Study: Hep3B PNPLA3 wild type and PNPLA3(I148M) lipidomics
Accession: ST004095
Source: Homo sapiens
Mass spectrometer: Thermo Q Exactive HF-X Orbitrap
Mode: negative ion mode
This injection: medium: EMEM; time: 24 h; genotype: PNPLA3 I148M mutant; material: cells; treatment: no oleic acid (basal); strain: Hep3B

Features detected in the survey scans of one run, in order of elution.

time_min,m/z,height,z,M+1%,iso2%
13.41,736.5845,8.8e4,-,-,-
13.41,344.9790,8.4e4,-,-,-
13.41,873.6697,7.5e4,1,56,-
13.41,778.6386,7.2e4,-,-,-
13.41,804.6644,5.4e4,-,-,-
13.41,657.4755,4.8e4,-,-,-
13.41,242.1758,4.6e4,-,-,-
13.41,1070.5079,3.9e4,-,-,-
13.43,862.5978,1.6e5,1,51,-
13.43,645.4497,5.1e4,-,-,-
13.44,1150.7472,2.6e5,1,69,24
13.46,869.6089,7.2e4,-,-,-
13.47,791.6184,6.1e4,-,-,-
13.49,1353.8241,2.5e5,1,77,33
13.49,629.4808,4.8e4,-,-,-
13.49,1193.7618,4.0e4,-,-,-
13.52,789.6135,3.6e5,1,52,-
13.52,1030.7043,2.2e5,1,69,25
13.52,848.5428,6.8e4,1,56,-
13.52,1008.5387,5.8e4,-,-,-
13.54,904.6204,2.0e5,1,50,104
13.54,1454.8730,9.5e4,1,100,35
13.54,860.5621,9.2e4,1,55,-
13.54,1166.7426,4.2e4,1,92,-
13.55,886.5806,3.4e5,-,-,-
13.55,704.5236,2.1e5,1,38,-
13.55,954.5678,9.9e4,1,53,-
13.55,239.0922,5.3e4,-,-,-
13.55,1078.7277,3.8e4,-,-,-
13.56,581.1377,3.8e4,-,-,-
13.58,674.5137,5.2e4,-,-,-
13.58,1022.5519,3.8e4,-,-,-
13.59,907.6261,1.0e5,-,-,-
13.59,655.4963,8.8e4,1,39,-
13.59,786.6108,5.5e4,-,-,-
13.59,611.4899,4.8e4,-,-,-
13.59,723.4870,4.6e4,-,-,-
13.61,1251.7941,2.3e5,1,65,30
13.61,1066.6724,1.5e5,1,72,32
13.61,892.5316,6.5e4,1,59,-
13.61,687.5209,5.0e4,-,-,-
13.61,637.5056,4.8e4,-,-,-
13.63,796.5788,2.7e5,-,-,-
13.63,862.5581,1.2e5,-,-,-
13.63,784.5871,7.5e4,-,-,-
13.63,980.5830,4.3e4,-,-,-
13.64,824.5421,2.3e5,1,44,-
13.64,887.5833,2.1e5,-,-,-
13.64,912.5956,1.9e5,1,46,-
13.64,568.5316,8.2e4,1,48,-
13.64,948.5498,7.5e4,-,-,-
13.64,610.5416,7.0e4,-,-,-
13.64,831.5568,4.7e4,-,-,-
13.64,886.5134,4.1e4,-,-,-
13.65,860.5415,2.0e5,1,57,-
13.65,941.6113,1.1e5,1,70,-
13.65,874.6087,9.4e4,1,69,-
13.65,882.5427,9.3e4,1,59,-
13.65,966.5005,7.5e4,1,61,-
13.65,852.5163,6.8e4,-,-,-
13.65,768.1757,5.7e4,-,-,-
13.65,598.5419,3.8e4,-,-,-
13.67,1464.8930,2.6e5,1,77,34
13.67,1538.1165,7.2e4,1,99,-
13.67,769.4765,6.8e4,-,-,-
13.67,1040.5046,5.2e4,-,-,-
13.67,922.5144,4.7e4,-,-,-
13.67,227.0922,4.4e4,-,-,-
13.68,904.5302,2.6e5,1,56,25
13.68,898.5144,1.6e5,1,54,-
13.68,888.5804,7.5e4,-,-,-
13.68,768.9534,6.4e4,-,-,-
13.68,1542.1460,6.2e4,1,87,50
13.68,1244.7504,4.8e4,-,-,-
13.68,1580.1606,4.4e4,1,73,-
13.68,738.5818,4.2e4,-,-,-
13.68,243.1599,4.0e4,-,-,-
13.70,972.5179,1.1e5,1,50,-
13.70,214.4169,9.5e4,-,-,-
13.70,762.3853,6.7e4,-,-,-
13.70,774.8011,6.6e4,-,-,-
13.70,885.6321,6.2e4,-,-,-
13.70,555.4981,5.9e4,-,-,-
13.70,1500.1018,5.4e4,1,79,-
13.70,744.5962,4.5e4,-,-,-
13.72,798.5272,3.2e5,1,40,14
13.72,841.6469,2.2e5,-,-,-
13.72,866.5161,9.3e4,1,53,-
13.72,950.6088,9.0e4,1,71,-
13.72,860.4971,5.0e4,-,-,-
13.72,1004.6901,4.4e4,-,-,-
13.73,924.5946,2.3e5,-,-,-
13.73,992.5818,7.8e4,1,51,-
13.73,926.6016,5.2e4,-,-,-
13.73,761.5168,4.0e4,-,-,-
13.74,808.5765,1.0e5,1,27,-
13.74,894.6237,7.4e4,-,-,-
13.74,929.6125,4.3e4,-,-,-
13.76,876.5769,3.8e4,-,-,-
13.77,840.6137,5.7e4,-,-,-
13.77,1022.5541,4.9e4,-,-,-
13.79,903.5984,2.2e5,1,58,23
13.79,214.4129,6.3e4,-,-,-
13.80,1367.8401,1.6e5,1,69,33
13.80,842.6465,1.2e5,-,-,-
13.80,847.6166,9.5e4,-,-,-
13.82,886.5203,5.4e4,-,-,-
13.83,1095.8526,1.9e5,1,79,34
13.83,1180.7571,1.0e5,1,56,-
13.83,778.6365,7.8e4,-,-,-
13.83,1133.7036,6.4e4,1,54,-
13.83,280.9829,5.8e4,-,-,-
13.83,1075.8830,4.6e4,1,92,-
13.83,1329.8023,4.2e4,1,94,-
13.83,891.6816,4.2e4,1,81,-
13.83,895.6262,4.1e4,-,-,-
13.85,818.5359,1.1e5,1,45,-
13.85,865.6177,9.7e4,-,-,-
13.85,288.9364,5.3e4,-,-,-
13.85,843.6470,4.6e4,-,-,-
13.86,1014.7106,1.7e5,1,64,28
13.86,807.5909,1.4e5,-,-,-
13.86,1399.8662,6.1e4,1,69,-
13.86,629.4433,5.4e4,-,-,-
13.86,223.0280,4.7e4,-,-,-
13.86,662.5342,4.6e4,-,-,-
13.88,1480.8884,1.6e5,1,89,50
13.88,594.5469,8.2e4,1,45,-
13.88,962.6784,5.1e4,1,65,-
13.89,803.5650,2.2e5,-,-,-
13.89,838.5974,2.1e5,1,46,-
13.89,848.5426,1.9e5,1,50,-
13.89,1247.3090,7.0e4,1,117,-
13.89,1317.2949,5.6e4,-,-,-
13.91,840.5750,3.8e5,1,54,-
13.91,1438.8783,3.3e5,1,81,38
13.91,777.5627,2.4e5,-,-,-
13.91,627.5318,2.1e5,1,38,-
13.91,868.6062,1.6e5,1,50,-
13.91,724.5201,6.8e4,1,62,-
13.91,1218.7334,6.2e4,1,62,-
13.91,749.5008,4.3e4,-,-,-
13.92,564.5358,3.2e5,1,39,9
13.92,600.5129,3.1e5,1,41,29
13.92,866.5893,2.5e5,1,61,-
13.92,702.5437,1.1e5,1,54,63
13.92,888.6785,4.4e4,1,57,-
13.92,916.5311,4.2e4,-,-,-
13.96,242.9944,3.9e4,-,-,-
13.97,1277.8092,2.6e5,1,69,35
13.97,864.6133,1.6e5,-,-,-
13.97,384.9352,1.5e5,-,-,-
13.97,241.9960,9.0e4,-,-,-
13.97,264.9343,8.2e4,-,-,-
13.97,250.9645,4.7e4,-,-,-
13.98,870.6223,1.9e5,-,-,-
13.98,446.9057,3.9e4,-,-,-
14.00,1050.6768,2.1e5,1,57,26
14.00,329.0325,1.8e5,-,-,-
14.00,275.0763,4.0e4,-,-,-
14.02,300.0964,1.0e5,-,-,-
14.02,212.9104,9.5e4,-,-,-
14.02,221.8785,3.9e4,-,-,-
14.02,297.0590,3.8e4,-,-,-
14.03,271.0159,1.7e5,-,-,-
14.03,228.9054,1.1e5,-,-,-
14.03,232.9863,9.5e4,-,-,-
14.03,220.8771,6.6e4,-,-,-
14.03,1341.8252,5.9e4,1,76,-
14.03,430.0691,3.9e4,-,-,-
14.05,299.9189,1.5e5,-,-,-
14.05,222.8778,9.4e4,-,-,-
14.05,236.9298,7.2e4,-,-,-
14.05,929.6140,6.7e4,1,34,-
14.05,1303.7877,6.6e4,1,65,-
14.05,216.8792,6.1e4,-,-,-
14.05,822.6482,4.6e4,-,-,-
14.05,692.5455,4.4e4,-,-,-
14.05,624.5581,4.1e4,-,-,-
14.06,249.9635,2.2e5,-,-,-
14.06,868.6530,1.9e5,1,59,11
14.06,219.8782,6.4e4,-,-,-
14.06,858.5785,4.7e4,-,-,-
14.06,204.9399,4.5e4,-,-,-
14.08,310.9310,1.0e5,-,-,-
14.08,719.5862,6.0e4,-,-,-
14.09,862.6082,1.8e5,1,58,-
14.09,792.6072,1.2e5,-,-,-
14.09,988.6938,1.1e5,1,80,-
14.09,904.6196,9.9e4,1,59,-
14.09,316.9476,8.1e4,-,-,-
14.09,1159.7193,6.7e4,1,75,-
14.09,378.9183,6.6e4,-,-,-
14.09,549.2976,6.5e4,-,-,-
14.11,753.5772,1.6e5,1,46,-
14.11,726.5455,8.7e4,-,-,-
14.11,992.5157,5.4e4,-,-,-
14.11,908.5573,4.6e4,1,64,-
14.11,1066.5194,4.3e4,-,-,-
14.11,314.1121,3.9e4,-,-,-
